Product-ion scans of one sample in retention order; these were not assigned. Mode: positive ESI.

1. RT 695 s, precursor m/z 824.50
822.7378 10; 819.4842 14; 819.3653 9; 818.4642 16; 815.3956 9; 814.4088 12; 813.3604 9; 805.3691 11; 803.5106 8; 803.4077 8; 802.4756 9; 801.4011 13; 783.4529 9; 732.4085 8; 703.3962 12; 427.2886 17; 344.2103 19; 343.2061 100; 328.2249 26; 215.1377 28; 187.1420 15

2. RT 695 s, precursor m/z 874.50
870.6303 43; 870.2130 58; 868.8034 64; 868.0321 43; 867.3083 39; 866.4495 58; 865.7009 54; 864.0163 36; 863.4791 56; 863.3519 47; 862.4916 86; 862.4461 38; 861.8464 43; 861.4382 43; 861.0195 73; 860.8151 56; 860.7389 42; 859.3933 43; 858.0343 62; 857.7924 38; 857.4771 38; 857.3596 43; 857.2277 41; 854.2445 36; 854.0359 79; 853.8308 75; 853.6595 64; 853.4342 94; 853.2225 38; 853.0210 100; 852.8199 70; 852.6122 57; 851.3426 45; 786.4238 37; 644.1526 44; 343.2075 50

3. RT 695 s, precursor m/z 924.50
922.2473 43; 921.4822 60; 921.1685 41; 919.5093 39; 919.3894 35; 915.4337 61; 915.3345 38; 915.0438 52; 913.3478 52; 912.5884 39; 910.5385 42; 910.4498 39; 910.2042 46; 909.5615 52; 909.3479 73; 907.7621 42; 907.2320 35; 906.9794 34; 906.5306 100; 906.2611 44; 905.5630 54; 905.1332 46; 904.8372 42; 904.5802 38; 904.4728 38; 901.7435 42; 901.4606 54; 900.4330 34; 895.5241 34; 874.2635 41; 838.2515 37

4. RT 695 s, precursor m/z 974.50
972.3870 48; 971.7956 48; 971.4704 36; 971.2091 58; 970.3029 40; 969.9094 72; 968.5413 44; 968.4362 59; 967.6285 40; 965.9350 72; 964.1199 48; 963.4448 50; 963.0652 56; 962.3831 50; 962.1210 46; 961.4915 38; 961.0033 38; 959.4468 72; 958.7324 48; 958.4639 100; 957.5983 46; 957.5106 46; 957.3828 56; 956.8382 52; 956.0225 44; 955.5059 48; 955.4083 42; 953.4615 38; 952.5129 56; 951.9126 52; 951.6119 60; 951.5194 60; 366.1353 41; 274.0915 46

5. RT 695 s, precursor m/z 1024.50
1022.3493 18; 1021.9623 16; 1021.6601 15; 1021.3312 17; 1021.1161 14; 1020.9846 16; 1016.6433 17; 1015.8226 14; 1013.8659 15; 1012.8830 17; 1005.3806 13; 1003.1776 14; 1002.4229 13; 1001.7103 13; 1001.2170 19; 1000.5954 16; 930.5468 16; 802.4692 15; 703.4091 15; 344.2194 14; 343.2069 100; 328.2203 21

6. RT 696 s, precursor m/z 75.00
72.0817 5; 72.0429 3; 70.0627 2; 69.0444 10; 68.0541 2; 65.0428 2; 61.0302 9; 60.0491 10; 59.0497 100; 58.8688 4; 58.0331 7; 56.0486 10; 53.0384 7; 53.0039 6; 51.0242 2

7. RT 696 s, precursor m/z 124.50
122.0975 4; 121.0742 8; 121.0315 13; 120.0945 11; 119.0863 11; 118.0875 100; 117.0690 12; 116.0671 8; 115.0582 4; 114.0919 10; 113.0567 10; 112.8972 4; 111.0908 7; 109.0656 10; 109.0101 5; 108.0814 7; 105.0732 6; 93.0619 10; 91.0554 7; 89.0603 5; 81.0690 5; 79.0541 13; 77.0405 12; 73.0645 20; 72.0805 5; 70.0662 5; 69.0371 5; 67.0534 8; 65.0381 15; 61.0296 7; 60.0473 9; 59.0723 10; 59.0505 18; 58.0653 32; 57.0687 12; 51.0225 12

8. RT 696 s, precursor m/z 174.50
171.1514 27; 162.1169 53; 157.0901 68; 153.0741 40; 149.0244 93; 141.0734 31; 135.1088 30; 135.0442 47; 131.0686 61; 130.0797 33; 128.0613 27; 121.1015 48; 115.0589 68; 107.0851 38; 107.0500 72; 106.0698 42; 105.0706 64; 103.0558 53; 93.0644 56; 91.0545 100; 89.0665 29; 84.9601 64; 81.0696 32; 79.0548 73; 78.0397 43; 77.0386 76; 73.0667 48; 70.0661 28; 69.0721 26; 68.9963 34; 67.0549 26; 65.0383 42; 59.0494 27; 56.9414 31; 55.9357 26; 55.0562 54

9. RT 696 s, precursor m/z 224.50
220.1805 38; 219.1778 23; 217.1074 23; 214.0843 13; 211.0984 14; 210.1177 22; 207.1643 28; 206.1679 13; 205.1569 98; 201.1511 17; 199.1691 21; 195.1340 12; 193.1234 16; 192.0972 16; 187.0774 17; 177.1264 13; 177.0543 28; 175.1049 14; 173.0789 25; 165.0587 38; 159.0642 42; 151.0709 22; 149.0225 100; 146.0653 16; 145.1003 17; 135.1116 24; 133.1044 15; 131.0796 18; 122.0716 15; 121.0991 16; 121.0289 16; 93.0714 23; 91.0530 18; 81.0682 18; 77.0379 15; 73.0646 17

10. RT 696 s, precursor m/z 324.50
315.1345 73; 314.2322 18; 308.1350 22; 307.1286 46; 303.2349 15; 302.2360 48; 299.1411 20; 297.1376 13; 289.1177 18; 285.1155 14; 284.1194 28; 283.1078 56; 276.1098 12; 275.1021 63; 256.1138 24; 255.1117 47; 253.1032 14; 242.1005 23; 241.0964 57; 240.0896 19; 230.0998 24; 229.0971 100; 227.1147 34; 226.0751 16; 221.1530 12; 215.1171 15; 213.1013 13; 212.0988 16; 211.0904 12; 201.0989 32; 127.0729 17; 114.8924 20; 112.8940 23; 111.1168 12; 98.9855 13; 85.0280 21

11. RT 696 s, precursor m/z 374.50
372.1061 16; 371.2275 16; 371.1038 39; 369.1422 37; 368.2091 14; 367.2710 26; 367.2007 20; 365.2027 14; 365.1485 30; 362.3118 14; 359.1987 16; 358.1544 17; 357.3060 15; 357.1536 36; 357.0573 32; 356.1591 15; 356.0695 38; 355.2660 15; 355.1475 15; 355.0673 91; 353.2422 19; 353.0893 25; 352.2520 24; 351.2412 19; 341.0984 18; 338.1227 17; 337.1155 33; 329.1805 20; 303.1696 12; 267.0009 49; 266.1137 15; 177.0979 13; 149.0244 100; 129.0535 19; 112.8954 16; 73.0451 12

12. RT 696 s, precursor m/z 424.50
416.3033 4; 416.2581 3; 415.3051 34; 415.1880 3; 414.3001 100; 406.2455 2; 405.2223 4; 340.2724 5; 339.2699 19; 322.2626 2; 321.2580 10; 315.0789 3; 252.1571 2; 241.1735 2; 229.1483 2; 227.1805 2; 201.1655 3; 189.1605 3; 185.1161 3; 175.1480 2; 173.1323 3; 161.1328 5; 158.0851 3; 149.0230 2; 147.1183 3; 133.0940 3; 112.8936 2; 76.0368 3

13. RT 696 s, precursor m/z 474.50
472.2585 13; 471.2664 22; 471.1439 17; 470.2585 100; 469.2107 15; 468.2215 22; 465.2830 13; 464.2866 23; 464.2115 33; 463.2777 17; 463.1476 15; 462.2687 36; 462.1567 18; 459.1554 14; 455.2953 28; 455.1680 22; 454.2913 89; 454.2223 14; 448.1185 18; 447.1176 29; 446.1214 30; 445.1178 70; 431.0806 16; 430.0895 15; 429.0868 50; 415.3041 18; 414.3000 24; 369.1256 22; 343.0219 15; 342.0200 25; 341.0158 76; 324.9898 15; 295.1040 17; 281.0476 16; 221.0828 15; 147.0646 17

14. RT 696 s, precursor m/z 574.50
571.3168 22; 571.2676 29; 567.3375 19; 567.2227 43; 566.3635 29; 565.2863 19; 562.2839 39; 561.2869 49; 561.2004 24; 557.2602 36; 556.2623 53; 555.2650 96; 554.2615 25; 553.2563 43; 551.3373 24; 551.2142 33; 518.2529 21; 471.2676 27; 470.2672 100; 454.2955 33; 414.2971 18; 327.1799 17; 158.9119 22

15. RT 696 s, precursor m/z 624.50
621.2828 22; 619.4073 16; 618.4302 17; 617.2543 21; 614.3491 19; 614.1779 16; 613.3216 20; 613.1783 19; 612.1796 81; 611.3215 20; 611.1760 85; 610.1824 100; 609.3398 38; 608.3151 22; 608.1945 28; 607.3182 49; 607.2066 37; 606.3353 39; 606.1845 95; 605.3278 80; 604.3217 24; 603.3135 59; 602.3611 16; 601.3075 22; 414.3019 34; 391.2707 16; 373.2767 32; 357.1789 60; 356.0712 31; 355.2619 25; 355.0672 77; 299.1346 17; 221.0850 29; 212.8450 16; 196.8700 20; 174.8866 28

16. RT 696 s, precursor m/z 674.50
672.3040 24; 671.3233 30; 671.2020 32; 670.3900 28; 669.3719 22; 669.3006 43; 668.3420 26; 667.3279 100; 665.3137 28; 665.2512 28; 664.2827 41; 661.3575 20; 660.4163 20; 659.2515 27; 658.3377 36; 657.2284 54; 656.5897 19; 655.2369 21; 654.3148 20; 653.4138 20; 652.2627 20; 651.3657 20; 647.2390 20; 629.2239 24; 529.2099 35; 479.1602 25; 461.1527 20; 429.0832 34; 371.1154 20; 343.2081 19; 341.0209 23

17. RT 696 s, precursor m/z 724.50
722.2065 51; 721.2046 90; 720.2285 22; 719.2597 39; 718.4349 22; 718.3030 20; 718.2402 25; 718.0804 19; 717.4213 47; 717.3636 30; 717.2136 20; 714.4377 19; 714.3445 41; 713.4096 20; 713.3422 19; 713.2527 28; 712.3538 25; 712.1597 25; 711.3539 100; 709.2972 53; 707.4357 19; 707.3606 34; 706.2852 19; 705.4559 23; 704.3793 22; 703.2275 22; 702.0929 19; 701.3629 50; 644.1443 19; 517.1097 29; 515.1035 41; 468.5747 24; 453.3226 20; 215.1262 32; 196.8654 24; 177.1076 27

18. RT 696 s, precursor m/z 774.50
772.9866 9; 772.6630 11; 770.3707 11; 769.3455 16; 768.5392 16; 767.3690 13; 767.2005 11; 766.6715 9; 766.3184 9; 766.1306 16; 763.4304 18; 763.0562 11; 762.2140 10; 761.4565 10; 761.3769 16; 761.2430 9; 760.4774 12; 760.2308 14; 759.3730 18; 759.2502 10; 759.1715 16; 758.3500 13; 757.4227 9; 756.3992 39; 755.3798 100; 754.4166 9; 754.3110 10; 753.3557 10; 752.3671 10; 752.2895 13; 751.3658 12; 718.0775 15; 454.2849 9; 215.1266 14

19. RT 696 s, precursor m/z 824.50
820.4337 9; 819.4487 9; 818.4782 23; 817.4722 11; 816.3968 17; 816.3123 9; 814.4321 14; 805.4222 15; 804.3812 12; 802.4628 18; 801.4161 22; 703.4194 13; 427.2901 19; 344.2104 20; 343.2120 100; 328.2245 29; 215.1383 22; 187.1448 20

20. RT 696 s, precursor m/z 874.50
871.4271 47; 869.5042 77; 868.4463 40; 868.3814 30; 867.5156 35; 866.7878 37; 866.4214 43; 866.2263 35; 865.3463 33; 863.3939 30; 862.5009 100; 861.8374 47; 861.4301 60; 861.0200 40; 858.5145 40; 858.2964 50; 857.8439 38; 857.7358 30; 857.4485 37; 857.3943 33; 857.2305 53; 855.2347 63; 854.9615 31; 854.8362 31; 854.2435 73; 853.8342 53; 853.6270 78; 853.4238 95; 853.2410 50; 853.0186 60; 852.8252 53; 852.4078 47; 851.9785 30; 579.5372 33; 577.5117 30; 343.2117 53

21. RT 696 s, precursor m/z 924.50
922.4679 30; 922.3990 31; 921.6173 27; 921.3995 41; 920.5380 37; 919.4365 24; 918.2493 37; 917.4178 36; 915.7083 29; 914.1812 37; 913.5538 40; 912.5397 33; 912.3900 31; 910.0867 24; 909.4020 33; 908.7153 27; 907.5337 57; 907.4604 41; 907.2458 28; 906.5120 100; 905.4601 45; 905.1685 31; 904.7512 45; 903.9171 24; 903.4408 53; 901.7768 40; 900.5871 34; 213.1542 22

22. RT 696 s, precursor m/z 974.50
972.3886 45; 971.8143 68; 971.4666 45; 969.3905 53; 968.9874 88; 968.7827 75; 966.5317 68; 966.3149 75; 965.8043 85; 965.5052 80; 964.8437 60; 964.5065 71; 964.1887 55; 963.3848 83; 963.0049 45; 961.2352 60; 960.1522 80; 959.6622 75; 959.4862 55; 959.0978 73; 957.5319 100; 957.2214 50; 957.0816 50; 955.2618 63; 955.0239 50; 954.1943 52; 953.8068 55; 953.4399 50; 952.2834 47; 950.5468 45; 900.6130 87; 292.1046 67; 274.0918 75; 204.0852 47

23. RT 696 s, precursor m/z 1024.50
1022.5350 21; 1022.1221 18; 1021.3350 19; 1019.1338 17; 1017.5314 21; 1015.5056 17; 1014.1296 36; 1011.4601 25; 1010.6024 17; 1010.0021 24; 1006.5764 17; 1006.5071 25; 1005.9507 19; 1004.7581 17; 1001.8104 17; 993.7883 23; 912.5052 20; 703.3966 25; 685.3961 20; 427.2913 37; 366.1395 20; 344.2090 31; 343.2078 100; 329.2253 20; 328.2251 26

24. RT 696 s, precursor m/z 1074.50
1072.0251 18; 1071.7679 17; 1071.5096 15; 1071.2667 22; 1067.7917 20; 1067.5435 22; 1067.2905 26; 1067.0438 29; 1066.7844 54; 1066.5308 46; 1066.2795 52; 1066.0260 49; 1065.7727 43; 1065.5265 16; 1062.7988 19; 1062.5502 24; 1062.2858 29; 1062.0380 21; 1061.7933 20; 1061.5255 19; 1058.3108 21; 1058.0554 30; 1057.7952 56; 1057.5493 73; 1057.3036 95; 1057.0430 100; 1056.7872 95; 1056.5371 97; 1056.2841 56; 1056.0306 25; 1053.2867 18; 1053.0492 23; 1052.7848 22; 1052.5330 21; 1052.2883 17; 343.2100 48

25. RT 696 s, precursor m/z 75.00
72.0795 4; 70.0667 3; 69.0451 20; 67.0524 3; 65.0376 4; 61.0341 18; 60.0815 6; 59.0505 100; 58.0661 3; 57.0359 3; 56.0505 3; 55.0543 2; 53.0382 5; 53.0030 15

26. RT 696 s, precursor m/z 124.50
122.0965 11; 121.0305 13; 119.0889 11; 118.0872 100; 116.0510 9; 114.0968 10; 109.0728 6; 109.0081 8; 107.0694 9; 104.0470 9; 100.0751 6; 93.0691 6; 91.0554 19; 85.0690 8; 84.0456 7; 81.0740 5; 81.0562 5; 80.0514 5; 78.0397 6; 77.0366 18; 73.0656 25; 72.0817 20; 70.0651 11; 69.0679 8; 67.0515 10; 66.0421 7; 65.0380 33; 60.0476 11; 59.0719 19; 59.0490 44; 58.0649 94; 57.0561 5; 56.0487 6; 55.0549 15; 53.0349 8; 51.0243 9

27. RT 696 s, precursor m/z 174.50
171.1523 30; 171.1053 34; 165.1206 33; 164.1140 58; 163.0389 57; 162.1099 58; 161.0955 27; 159.0876 29; 156.0836 36; 155.0940 34; 152.0226 44; 151.1102 60; 150.0264 37; 149.1324 45; 149.0214 95; 146.0813 28; 143.0801 36; 137.0576 42; 135.1107 47; 135.0423 100; 133.0643 60; 129.0669 45; 121.0312 27; 120.0784 55; 115.0543 31; 109.1026 27; 107.0516 48; 105.0713 34; 95.0847 36; 93.0693 58; 91.0541 41; 84.9591 48; 79.0553 29; 77.0367 28; 73.0640 32; 55.0539 39

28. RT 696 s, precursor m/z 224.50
220.1800 41; 219.1756 16; 217.1074 24; 207.1629 18; 206.1638 16; 205.1580 100; 204.1380 12; 203.0593 15; 195.1305 14; 178.1289 11; 177.1281 14; 177.0549 19; 173.0776 13; 165.0929 15; 165.0549 20; 163.1075 12; 159.1135 11; 159.0641 25; 158.0276 14; 157.1015 12; 151.0739 22; 150.0287 13; 149.0233 87; 145.1007 16; 143.0812 12; 137.0948 11; 133.0966 12; 129.0703 19; 121.1024 11; 111.0434 12; 93.0696 15; 91.0531 16; 81.0701 11; 77.0382 12; 73.0674 12; 69.0701 13

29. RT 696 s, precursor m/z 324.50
321.1384 13; 319.1285 23; 317.1191 21; 316.1349 18; 315.1318 100; 314.2291 13; 307.2536 13; 307.1274 61; 303.2403 17; 302.2335 66; 302.1469 22; 301.1335 25; 299.1349 23; 289.1188 37; 287.1004 28; 284.1047 13; 283.1056 75; 275.1050 78; 270.1007 17; 256.1125 15; 255.1122 55; 243.1577 16; 242.1018 17; 241.0958 95; 240.0874 18; 230.1022 13; 229.0946 79; 227.1193 21; 226.0752 23; 213.1009 15; 199.1610 17; 197.0840 16; 159.0888 13; 112.8950 16; 111.1147 13; 85.0271 16

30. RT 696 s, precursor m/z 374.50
372.2914 12; 372.2273 17; 372.1013 17; 371.2371 18; 371.1044 32; 369.1872 16; 369.1413 25; 368.2700 12; 368.2245 25; 367.2771 27; 367.1819 32; 366.0385 22; 365.1404 15; 359.1527 16; 357.2167 12; 357.1508 24; 357.0659 31; 356.0644 20; 355.2535 11; 355.0684 100; 354.2894 19; 354.0880 17; 353.1908 17; 353.1002 24; 351.9269 13; 341.0899 15; 337.1142 38; 323.8984 11; 307.1799 11; 281.0518 16; 279.1586 15; 266.9996 27; 199.9267 15; 149.0249 58; 129.0562 21; 112.8935 13

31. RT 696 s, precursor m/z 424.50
416.3107 5; 416.2567 3; 415.3039 36; 415.2160 4; 414.2987 100; 410.3083 3; 409.1923 3; 405.2286 4; 396.2863 3; 385.1578 3; 341.0138 4; 340.2707 4; 339.2657 23; 322.2625 3; 321.2566 12; 297.2453 3; 278.1736 3; 229.1916 2; 227.1781 3; 215.1785 3; 213.1640 3; 201.1630 3; 189.1624 2; 187.1498 2; 186.1225 2; 185.1179 7; 177.1237 3; 175.1464 4; 161.1314 4; 159.1151 4; 158.0798 5; 147.1156 3; 147.0703 3; 133.0927 3; 121.1001 2; 112.8955 3

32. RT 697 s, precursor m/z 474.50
472.2690 24; 471.2739 24; 471.1403 27; 470.2667 100; 467.2039 13; 465.3030 16; 465.2214 23; 464.2885 18; 464.2125 34; 463.1572 12; 462.2780 15; 457.2500 12; 456.1786 14; 455.2849 23; 455.1941 12; 454.2930 73; 454.2277 18; 453.2089 14; 451.2053 17; 447.1197 13; 446.1205 32; 445.1141 63; 431.0833 13; 430.0984 16; 429.0921 52; 415.3057 22; 414.3083 20; 369.1276 11; 343.0147 11; 342.0225 17; 341.0208 68; 297.1255 15; 281.0576 13; 221.0866 13; 207.0342 14; 147.0662 17

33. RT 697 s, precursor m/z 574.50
571.2481 18; 569.3511 9; 568.2329 13; 566.3475 8; 565.3548 13; 564.2858 11; 561.4971 22; 560.2649 20; 559.3046 17; 558.4070 12; 557.2628 11; 556.2556 26; 555.2517 40; 554.2547 35; 551.2235 20; 550.3265 14; 547.3064 20; 535.2978 10; 534.1810 10; 528.2473 10; 472.2651 18; 471.2717 39; 470.2678 100; 455.3014 20; 454.2934 44; 450.3400 8; 449.3422 26; 433.3148 9; 432.3072 21; 416.3036 9; 415.3058 18; 414.3000 67; 371.1188 10; 223.0898 9; 158.9111 9

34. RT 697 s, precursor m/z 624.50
617.4308 13; 615.3778 14; 614.1865 18; 613.1836 22; 612.1889 40; 611.3260 13; 611.1794 78; 610.1805 100; 609.3614 18; 608.3651 23; 608.1896 19; 607.3258 35; 607.1880 19; 606.3212 24; 606.1879 62; 605.3290 80; 604.3019 16; 603.3248 33; 603.2131 16; 602.3631 14; 415.3069 23; 414.2993 54; 391.2859 14; 374.2822 12; 373.2731 19; 358.1788 12; 357.1831 22; 357.0706 12; 356.0752 22; 355.2685 28; 355.0701 65; 281.0524 12; 267.0029 10; 221.0833 16; 174.8859 20

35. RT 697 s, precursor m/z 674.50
671.2972 40; 670.2495 40; 669.2972 60; 668.3038 45; 667.5403 30; 667.3323 100; 666.2405 37; 666.1516 35; 665.4797 30; 665.2754 38; 664.1375 36; 663.2963 61; 662.2965 41; 657.3664 28; 657.2421 38; 655.3730 41; 655.2874 31; 651.3201 58; 651.1434 29; 650.1582 53; 647.2360 44; 644.1478 29; 643.3106 29; 629.2274 55; 587.2027 34; 529.1918 52; 511.1974 38; 479.1615 28; 461.1549 76; 430.0873 36; 429.0893 87; 333.1456 46; 315.1069 37; 303.1795 29; 221.0892 28; 215.1263 29

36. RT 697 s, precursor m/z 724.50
722.2379 82; 721.3321 52; 721.2121 100; 720.4187 22; 719.2557 32; 718.4711 18; 718.0820 18; 717.3117 49; 715.3802 29; 714.3585 17; 713.3473 38; 712.3701 35; 711.3776 68; 710.3492 47; 708.3321 27; 707.3219 32; 705.9249 24; 705.4342 39; 705.2446 58; 705.1334 22; 704.3779 39; 704.1159 17; 703.2206 31; 702.3162 18; 702.1145 41; 701.3725 39; 666.1650 26; 650.1681 21; 644.1650 29; 611.3590 26; 594.1793 18; 517.1078 20; 515.1146 46; 499.1323 32; 311.0265 20; 215.1298 18

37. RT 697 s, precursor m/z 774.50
772.4265 31; 771.3550 12; 770.6635 13; 769.7507 13; 769.4764 18; 769.3677 26; 768.4874 13; 767.4468 22; 766.6654 20; 764.2837 13; 764.0900 15; 763.2180 12; 763.0615 17; 762.4110 27; 762.2252 16; 760.6141 13; 760.2208 32; 759.3531 14; 759.2233 16; 758.4039 21; 757.3738 41; 756.3857 33; 755.3797 100; 754.6005 15; 754.3542 14; 753.3589 14; 753.3151 20; 752.4316 17; 751.3181 14; 743.4250 14; 215.1255 12; 133.0840 12

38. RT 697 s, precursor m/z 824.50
819.3367 14; 818.4812 11; 813.4247 11; 812.4005 10; 810.4762 11; 809.4148 13; 803.3282 11; 801.4374 13; 800.4061 15; 427.2941 15; 344.2183 23; 343.2111 100; 328.2247 26; 215.1422 22; 187.1445 20

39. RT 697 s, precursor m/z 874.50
872.4999 57; 871.4638 33; 870.4875 33; 869.3882 37; 868.7681 46; 868.5137 59; 867.4080 33; 866.4961 54; 865.0106 33; 864.7551 54; 864.4681 54; 864.2457 33; 863.9385 40; 863.4432 33; 863.1707 100; 862.5053 73; 861.2230 37; 859.5287 35; 859.3391 44; 858.4376 46; 855.6036 35; 855.4470 50; 854.8242 37; 854.5497 42; 854.3962 45; 854.2359 56; 854.0267 48; 853.8332 69; 853.4404 71; 853.2291 54; 853.0175 62; 852.5148 35; 851.7700 100; 736.3407 40; 578.5452 34; 343.2031 98

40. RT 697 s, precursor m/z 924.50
921.9904 49; 921.4982 42; 921.0652 45; 920.9700 39; 920.5031 39; 919.3145 49; 918.4467 50; 916.8847 47; 916.1733 29; 915.8344 35; 913.9750 29; 913.2316 31; 912.5151 92; 911.5135 55; 909.9179 47; 909.3661 27; 908.8048 29; 908.3143 48; 907.5280 76; 906.5350 100; 905.7549 40; 905.4697 58; 902.9761 42; 902.4427 48; 902.0139 41; 606.5546 37; 274.0949 27

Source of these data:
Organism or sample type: Homo sapiens
Instrument: TripleTOF 5600+
Method: SWATH positive mode
Clinical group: NASH with hepatocellular carcinoma
Material: serum
Data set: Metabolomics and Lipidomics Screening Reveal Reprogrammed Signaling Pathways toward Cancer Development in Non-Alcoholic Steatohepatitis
